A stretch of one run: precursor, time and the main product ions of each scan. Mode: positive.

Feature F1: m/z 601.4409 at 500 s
mass_to_charge <- c(59.0493, 107.0248, 107.0845, 109.0999, 117.0898, 124.9992, 135.0791, 145.1006, 149.0948, 169.0252, 184.0718, 245.0328, 267.0005, 275.0432, 333.9481, 343.0051, 373.0200, 462.2637)
y <- c(14.7, 15.8, 5.1, 7.1, 8.8, 90.9, 13.3, 4.5, 13.2, 100.0, 6.1, 16.2, 13.0, 10.5, 4.9, 5.2, 9.8, 7.0)

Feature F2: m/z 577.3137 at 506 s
mass_to_charge <- c(72.0675, 86.0960, 89.8999, 129.0912, 145.1824, 185.0261, 232.1538, 236.0943, 255.2115, 288.2795, 295.1913, 400.1072, 431.2526, 437.2344, 459.2507, 467.2406, 505.3395, 514.8836)
y <- c(4.5, 16.8, 4.5, 5.2, 4.6, 5.2, 66.1, 100.0, 5.2, 5.1, 9.5, 4.5, 6.6, 4.6, 12.9, 23.7, 17.9, 6.5)

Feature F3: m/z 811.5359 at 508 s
mass_to_charge <- c(811.5360)
y <- c(100.0)

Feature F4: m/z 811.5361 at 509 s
mass_to_charge <- c(811.5357)
y <- c(100.0)

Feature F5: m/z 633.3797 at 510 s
mass_to_charge <- c(561.3581, 562.3602, 633.3790)
y <- c(31.6, 2.3, 100.0)

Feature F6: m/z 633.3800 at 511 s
mass_to_charge <- c(561.3586, 562.3620, 633.3792)
y <- c(32.4, 3.4, 100.0)

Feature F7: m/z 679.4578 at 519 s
mass_to_charge <- c(679.4578, 679.5563, 679.6024)
y <- c(100.0, 3.0, 3.3)

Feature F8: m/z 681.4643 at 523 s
mass_to_charge <- c(680.4615, 680.5607, 680.6072, 681.4641, 681.5629, 681.6097)
y <- c(58.0, 1.7, 1.6, 100.0, 2.8, 3.0)

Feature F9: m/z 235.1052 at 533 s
mass_to_charge <- c(111.0532, 151.0386, 152.0419, 235.1055)
y <- c(22.7, 56.5, 2.7, 100.0)

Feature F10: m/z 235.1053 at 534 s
mass_to_charge <- c(111.0531, 151.0385, 235.1053)
y <- c(17.7, 47.4, 100.0)

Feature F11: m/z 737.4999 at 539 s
mass_to_charge <- c(737.4992, 737.6124)
y <- c(100.0, 3.0)

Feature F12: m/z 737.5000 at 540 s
mass_to_charge <- c(737.4998)
y <- c(100.0)

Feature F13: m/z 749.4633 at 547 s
mass_to_charge <- c(677.4413, 678.4411, 749.4622)
y <- c(21.2, 3.8, 100.0)

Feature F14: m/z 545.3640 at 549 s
mass_to_charge <- c(503.3172, 545.3640)
y <- c(0.7, 100.0)

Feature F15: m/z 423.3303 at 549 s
mass_to_charge <- c(52.0021, 55.8978, 56.0708, 70.8780, 109.0034, 123.9363, 124.0508, 131.9256, 219.8716, 258.1945, 349.7102, 398.1135, 423.3348)
y <- c(7.0, 6.2, 7.0, 7.2, 7.6, 7.1, 6.9, 7.9, 11.7, 7.7, 9.2, 11.3, 100.0)

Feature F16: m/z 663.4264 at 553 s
mass_to_charge <- c(663.4260)
y <- c(100.0)

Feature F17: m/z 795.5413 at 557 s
mass_to_charge <- c(795.5403)
y <- c(100.0)

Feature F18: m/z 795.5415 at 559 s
mass_to_charge <- c(795.5403)
y <- c(100.0)

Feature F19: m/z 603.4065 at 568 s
mass_to_charge <- c(561.3591, 603.4060)
y <- c(0.7, 100.0)

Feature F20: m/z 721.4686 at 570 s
mass_to_charge <- c(721.4682)
y <- c(100.0)

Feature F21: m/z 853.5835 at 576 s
mass_to_charge <- c(853.5831)
y <- c(100.0)

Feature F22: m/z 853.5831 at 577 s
mass_to_charge <- c(853.5828)
y <- c(100.0)

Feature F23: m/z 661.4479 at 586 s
mass_to_charge <- c(661.4470)
y <- c(100.0)

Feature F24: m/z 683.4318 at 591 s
mass_to_charge <- c(683.4315)
y <- c(100.0)

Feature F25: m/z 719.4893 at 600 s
mass_to_charge <- c(371.1613, 372.1638, 373.1573, 719.4883)
y <- c(1.8, 1.6, 0.6, 100.0)

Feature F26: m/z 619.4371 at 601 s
mass_to_charge <- c(619.4365)
y <- c(100.0)

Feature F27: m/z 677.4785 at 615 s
mass_to_charge <- c(677.4777)
y <- c(100.0)

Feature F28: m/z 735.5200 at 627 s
mass_to_charge <- c(735.5203)
y <- c(100.0)

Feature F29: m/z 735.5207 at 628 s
mass_to_charge <- c(735.5197)
y <- c(100.0)

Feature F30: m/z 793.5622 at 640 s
mass_to_charge <- c(793.5617, 793.6870, 793.7448)
y <- c(100.0, 3.5, 3.7)

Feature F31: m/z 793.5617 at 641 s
mass_to_charge <- c(793.5612, 793.6860, 793.7441)
y <- c(100.0, 3.3, 3.5)

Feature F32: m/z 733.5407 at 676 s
mass_to_charge <- c(733.5406)
y <- c(100.0)

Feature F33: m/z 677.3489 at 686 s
mass_to_charge <- c(557.3983, 558.4036, 677.3438)
y <- c(3.3, 1.1, 100.0)

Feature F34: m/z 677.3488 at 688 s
mass_to_charge <- c(89.0598, 557.4024, 558.4044, 677.3442)
y <- c(0.7, 3.1, 0.9, 100.0)

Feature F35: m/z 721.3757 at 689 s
mass_to_charge <- c(62.9724, 123.1161, 143.1822, 153.0887, 161.0768, 252.1212, 263.1992, 281.2113, 295.2248, 300.8105, 323.2526, 358.2457, 397.2738, 427.3131, 441.3290, 558.4431, 601.4252, 721.3657)
y <- c(0.5, 0.5, 0.5, 0.9, 0.5, 0.5, 1.0, 1.1, 0.7, 0.5, 0.9, 0.6, 3.5, 0.6, 1.5, 0.5, 2.3, 100.0)

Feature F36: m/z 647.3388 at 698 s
mass_to_charge <- c(527.3889, 528.3931, 647.3384)
y <- c(3.3, 1.1, 100.0)

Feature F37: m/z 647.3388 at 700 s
mass_to_charge <- c(375.2517, 527.3898, 528.3895, 647.3384)
y <- c(0.5, 3.5, 1.1, 100.0)

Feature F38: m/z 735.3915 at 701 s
mass_to_charge <- c(203.1220, 615.4403, 616.4373, 735.3906)
y <- c(0.5, 3.1, 0.9, 100.0)

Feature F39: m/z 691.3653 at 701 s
mass_to_charge <- c(571.4146, 572.4227, 691.3645)
y <- c(3.6, 1.3, 100.0)

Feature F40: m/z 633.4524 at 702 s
mass_to_charge <- c(633.3254, 633.4527)
y <- c(12.6, 100.0)

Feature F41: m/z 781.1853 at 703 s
mass_to_charge <- c(51.9496, 60.9878, 68.0822, 88.9267, 93.0772, 131.9708, 319.6857, 341.0287, 386.7168, 441.9841, 485.8013, 488.1778, 519.5400, 524.5168, 606.1556, 660.4650, 702.6305, 781.1839)
y <- c(2.3, 2.9, 2.4, 2.3, 2.6, 2.4, 2.5, 2.4, 2.5, 2.5, 2.7, 2.6, 2.7, 2.5, 3.0, 3.7, 2.4, 100.0)

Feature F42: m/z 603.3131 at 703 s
mass_to_charge <- c(483.3636, 484.3659, 523.3568, 603.3124)
y <- c(3.3, 1.2, 0.8, 100.0)

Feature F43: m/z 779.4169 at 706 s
mass_to_charge <- c(659.4691, 660.4644, 779.4164)
y <- c(2.2, 0.9, 100.0)

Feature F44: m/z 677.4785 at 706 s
mass_to_charge <- c(677.3427, 677.4777, 677.5751, 677.6217)
y <- c(8.9, 100.0, 3.1, 3.2)

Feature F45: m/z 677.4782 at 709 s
mass_to_charge <- c(557.3988, 677.4739)
y <- c(0.8, 100.0)

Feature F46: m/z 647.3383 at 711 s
mass_to_charge <- c(527.3895, 647.3387)
y <- c(3.1, 100.0)

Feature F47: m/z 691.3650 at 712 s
mass_to_charge <- c(108.9495, 214.2247, 286.1121, 444.1206, 571.4130, 572.4192, 691.3604)
y <- c(0.5, 0.5, 0.5, 0.5, 3.7, 0.8, 100.0)

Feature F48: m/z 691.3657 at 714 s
mass_to_charge <- c(96.0707, 112.9606, 137.1611, 256.0370, 551.9166, 556.9858, 571.4151, 572.4195, 653.5881, 685.6024, 691.3585)
y <- c(0.5, 0.5, 0.5, 0.6, 0.6, 0.5, 2.6, 0.9, 0.5, 0.5, 100.0)

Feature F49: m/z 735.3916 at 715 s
mass_to_charge <- c(145.1720, 149.1322, 161.8651, 182.0384, 198.1314, 250.0715, 341.2645, 360.0240, 369.0065, 371.1625, 372.1640, 380.1671, 385.1803, 539.9748, 605.1993, 615.4427, 689.4741, 735.3914)
y <- c(0.8, 0.6, 0.7, 0.6, 0.7, 0.6, 0.6, 0.6, 0.6, 1.3, 0.8, 0.7, 1.4, 0.6, 0.9, 2.5, 0.6, 100.0)

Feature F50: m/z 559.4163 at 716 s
mass_to_charge <- c(559.2986, 559.4163)
y <- c(12.6, 100.0)

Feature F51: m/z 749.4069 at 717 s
mass_to_charge <- c(385.1766, 386.1794, 387.1761, 388.1758, 403.1854, 629.4605, 630.4608, 742.7321, 749.4050)
y <- c(17.7, 13.7, 3.7, 1.1, 1.0, 2.2, 0.8, 0.7, 100.0)

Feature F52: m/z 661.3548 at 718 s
mass_to_charge <- c(87.8648, 161.9809, 202.9783, 448.7614, 489.3496, 541.4039, 556.3428, 576.9899, 585.1131, 661.3544)
y <- c(0.8, 0.5, 0.5, 0.5, 0.7, 3.3, 0.5, 0.5, 0.6, 100.0)

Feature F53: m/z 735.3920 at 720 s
mass_to_charge <- c(127.1266, 138.9443, 186.1476, 223.8934, 446.3643, 615.4337, 661.4353, 687.7986, 696.2074)
y <- c(30.0, 32.1, 26.3, 26.8, 31.2, 100.0, 28.1, 28.0, 27.0)

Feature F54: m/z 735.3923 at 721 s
mass_to_charge <- c(78.9166, 177.9437, 210.2145, 263.2239, 312.3725, 341.2645, 385.1769, 476.6894, 477.1873, 615.4326, 735.3815)
y <- c(0.9, 1.0, 1.0, 1.3, 0.9, 0.9, 1.0, 1.0, 0.9, 1.5, 100.0)

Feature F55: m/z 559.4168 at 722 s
mass_to_charge <- c(142.9371, 559.4167)
y <- c(0.5, 100.0)

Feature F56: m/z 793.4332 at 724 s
mass_to_charge <- c(77.8943, 79.0722, 99.0179, 114.8457, 119.9637, 125.8784, 131.0319, 207.9834, 322.2887, 460.4480, 497.7362, 673.4770, 789.3892, 793.4283)
y <- c(1.0, 1.1, 1.0, 1.0, 1.0, 1.2, 1.0, 1.1, 1.3, 1.0, 1.1, 1.9, 1.3, 100.0)

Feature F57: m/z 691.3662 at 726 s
mass_to_charge <- c(66.0477, 72.9923, 102.8842, 119.8847, 149.9562, 152.1214, 179.7866, 358.2463, 359.9591, 370.8459, 471.7310, 486.0313, 518.3849, 571.4180, 586.4714, 691.3613)
y <- c(0.8, 0.8, 0.9, 1.0, 0.9, 1.1, 0.9, 0.8, 0.9, 1.4, 0.9, 1.2, 1.1, 3.4, 0.9, 100.0)

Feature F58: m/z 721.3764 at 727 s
mass_to_charge <- c(57.0008, 76.9540, 113.0144, 284.9705, 316.1786, 324.9390, 341.9609, 354.1360, 397.2712, 431.3856, 449.1702, 601.4257)
y <- c(30.0, 36.3, 31.7, 34.7, 42.0, 33.8, 33.9, 31.9, 100.0, 35.9, 35.9, 54.0)

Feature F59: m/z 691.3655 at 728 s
mass_to_charge <- c(52.0236, 79.1093, 83.9887, 120.9658, 134.9988, 151.1247, 177.9703, 203.0007, 213.2494, 299.7201, 314.1557, 571.4096, 660.7523)
y <- c(36.5, 54.3, 43.1, 49.0, 45.2, 46.6, 41.3, 44.7, 43.2, 50.5, 47.4, 100.0, 50.0)

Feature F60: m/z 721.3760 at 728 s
mass_to_charge <- c(160.1523, 200.7675, 237.1107, 295.9224, 309.7412, 325.6819, 397.2731, 532.7783, 586.6776, 594.5948, 601.4209, 721.3682)
y <- c(1.4, 1.3, 1.3, 1.3, 1.2, 1.2, 5.4, 1.4, 1.4, 1.3, 2.5, 100.0)

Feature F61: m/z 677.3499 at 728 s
mass_to_charge <- c(69.0637, 118.9984, 124.9502, 173.9316, 230.7678, 264.2995, 298.3634, 300.9811, 338.2826, 339.6653, 367.3170, 402.4838, 557.4001, 578.6274, 591.1237, 622.3889, 674.0320, 677.3438)
y <- c(1.1, 1.2, 1.3, 1.3, 1.2, 1.3, 1.6, 1.1, 1.2, 1.2, 1.2, 1.2, 2.6, 1.2, 1.6, 1.2, 1.2, 100.0)

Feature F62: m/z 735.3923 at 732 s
mass_to_charge <- c(80.0867, 95.9377, 144.9712, 163.8708, 205.9586, 208.2093, 210.7626, 243.1936, 329.2123, 443.3337, 447.0332, 458.0909, 473.8582, 569.3610, 602.7732, 615.4382, 712.2715, 735.3915)
y <- c(1.4, 1.2, 1.3, 1.2, 2.0, 1.3, 1.2, 1.3, 1.5, 1.4, 1.4, 1.3, 1.3, 1.3, 1.2, 3.1, 1.4, 100.0)

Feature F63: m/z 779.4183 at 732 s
mass_to_charge <- c(50.9655, 77.9370, 96.0998, 99.0287, 114.9473, 139.9279, 153.8970, 224.8473, 283.9848, 290.2415, 340.2966, 371.2797, 377.0352, 457.8380, 542.8935, 550.2920, 659.4630, 779.4165)
y <- c(1.9, 2.0, 1.9, 2.1, 2.0, 1.9, 1.9, 1.9, 2.0, 2.2, 2.3, 2.1, 1.9, 2.1, 2.3, 2.0, 2.1, 100.0)

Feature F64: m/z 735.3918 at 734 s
mass_to_charge <- c(51.0230, 51.9414, 98.1316, 137.1695, 140.1221, 154.8194, 160.9978, 189.7820, 224.8362, 225.9763, 315.0051, 364.1108, 371.4566, 502.7205, 591.3823, 607.6523, 615.4365, 735.3904)
y <- c(1.3, 1.2, 1.3, 1.2, 1.4, 1.4, 1.4, 1.2, 1.4, 1.3, 1.2, 1.2, 1.4, 1.3, 2.0, 1.3, 1.9, 100.0)

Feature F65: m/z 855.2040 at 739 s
mass_to_charge <- c(54.9898, 55.9072, 60.0243, 71.9780, 101.9006, 107.1450, 117.8460, 157.8191, 185.2348, 217.7781, 248.1485, 270.2954, 305.2778, 558.7439, 643.1981, 654.6234, 687.8293, 855.2017)
y <- c(3.9, 4.1, 4.4, 4.5, 4.0, 4.1, 4.5, 4.1, 4.1, 4.2, 4.2, 4.2, 4.5, 4.6, 4.4, 5.1, 4.1, 100.0)

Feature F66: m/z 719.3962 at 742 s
mass_to_charge <- c(150.8789, 178.8364, 190.1503, 197.0769, 213.1108, 262.1306, 322.0373, 338.1045, 357.1460, 385.1765, 427.4931, 463.2986, 491.3307, 526.4458, 599.4408, 600.4365, 633.1539, 719.3951)
y <- c(0.8, 0.7, 0.8, 2.2, 0.9, 0.7, 0.7, 0.7, 3.5, 4.6, 0.7, 2.4, 1.4, 0.7, 2.1, 1.4, 0.8, 100.0)

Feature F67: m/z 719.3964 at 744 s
mass_to_charge <- c(65.0529, 69.0098, 93.0643, 181.0865, 197.0765, 341.2641, 357.1451, 385.1748, 440.1983, 463.2997, 463.9691, 520.3567, 599.4429, 705.0189, 719.3940)
y <- c(1.1, 1.2, 1.2, 1.2, 1.5, 2.0, 4.8, 6.8, 1.5, 1.9, 1.4, 1.3, 3.6, 1.4, 100.0)

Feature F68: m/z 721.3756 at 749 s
mass_to_charge <- c(105.0434, 108.9558, 109.8548, 119.8869, 152.8486, 158.9935, 250.2248, 319.0995, 333.0217, 394.8863, 397.2719, 430.2871, 448.9646, 475.0422, 660.5214, 682.7683, 707.2090, 721.3658)
y <- c(2.6, 2.7, 2.9, 2.5, 2.6, 3.0, 2.5, 2.3, 2.5, 2.4, 16.7, 2.3, 2.6, 2.4, 3.4, 2.6, 2.5, 100.0)

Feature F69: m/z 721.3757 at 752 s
mass_to_charge <- c(65.9427, 102.0439, 144.1150, 155.1734, 164.9902, 185.0239, 342.9999, 385.1765, 397.2727, 542.3524, 586.8372, 601.4175, 623.4781, 626.9283, 637.2549, 686.8470, 708.3823, 721.3649)
y <- c(2.4, 2.1, 2.5, 2.1, 2.6, 2.2, 2.3, 4.1, 14.6, 2.3, 2.4, 4.0, 2.5, 2.4, 4.2, 2.4, 4.1, 100.0)

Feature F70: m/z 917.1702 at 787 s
mass_to_charge <- c(56.9872, 63.0418, 89.9422, 90.0173, 99.0433, 109.9303, 127.8848, 289.9466, 290.7547, 477.7611, 584.6005, 685.0522, 917.1675)
y <- c(4.3, 4.8, 5.2, 4.3, 4.4, 5.0, 4.8, 7.3, 5.6, 5.2, 4.9, 5.0, 100.0)

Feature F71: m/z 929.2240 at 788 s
mass_to_charge <- c(65.0978, 111.1383, 161.1095, 195.2295, 198.9204, 217.9689, 219.8129, 229.0525, 359.0214, 449.4301, 471.1583, 484.2227, 597.1965, 598.3193, 649.3937, 703.0854, 903.8417, 929.2195)
y <- c(6.2, 6.4, 6.2, 5.7, 6.9, 6.0, 5.8, 6.3, 7.0, 6.4, 7.0, 6.4, 6.1, 6.2, 6.4, 6.8, 6.3, 100.0)

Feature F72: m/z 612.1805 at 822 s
mass_to_charge <- c(91.0569, 167.0549, 239.0942, 240.0949, 241.0912, 285.0084, 287.0100, 299.0607, 300.0613, 301.0581, 303.0189, 305.0183, 355.0686, 356.0691, 357.0666, 373.0791, 375.0772, 420.9916)
y <- c(46.4, 30.0, 57.7, 17.8, 27.4, 21.9, 14.9, 40.0, 17.8, 33.3, 13.7, 10.0, 60.3, 38.6, 100.0, 11.5, 19.9, 18.6)

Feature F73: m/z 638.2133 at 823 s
mass_to_charge <- c(63.9403, 99.9743, 103.0976, 140.8380, 211.0457, 265.9548, 268.2815, 269.9909, 283.2616, 311.2932, 334.8329, 358.1300, 385.0683, 518.8004, 573.4274, 589.9315, 594.3873)
y <- c(5.2, 5.9, 5.3, 5.6, 5.3, 5.3, 5.5, 5.9, 100.0, 94.1, 5.2, 5.7, 6.4, 5.8, 5.6, 5.9, 12.8)

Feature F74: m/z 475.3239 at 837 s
mass_to_charge <- c(87.8895, 101.8488, 124.9635, 143.0349, 149.1909, 159.0847, 161.0707, 166.9915, 181.8013, 318.2863, 376.3278, 409.1327, 411.1491, 429.1601, 447.1682, 452.1764, 470.1834, 475.3244)
y <- c(1.5, 1.5, 1.4, 1.7, 1.5, 1.7, 1.4, 1.6, 1.5, 1.4, 1.8, 4.5, 1.6, 9.8, 38.4, 10.5, 12.9, 100.0)

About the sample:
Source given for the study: environmental samples
Mass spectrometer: LTQ Orbitrap Elite
Sample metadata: material: sea spray aerosol on filter
Dataset: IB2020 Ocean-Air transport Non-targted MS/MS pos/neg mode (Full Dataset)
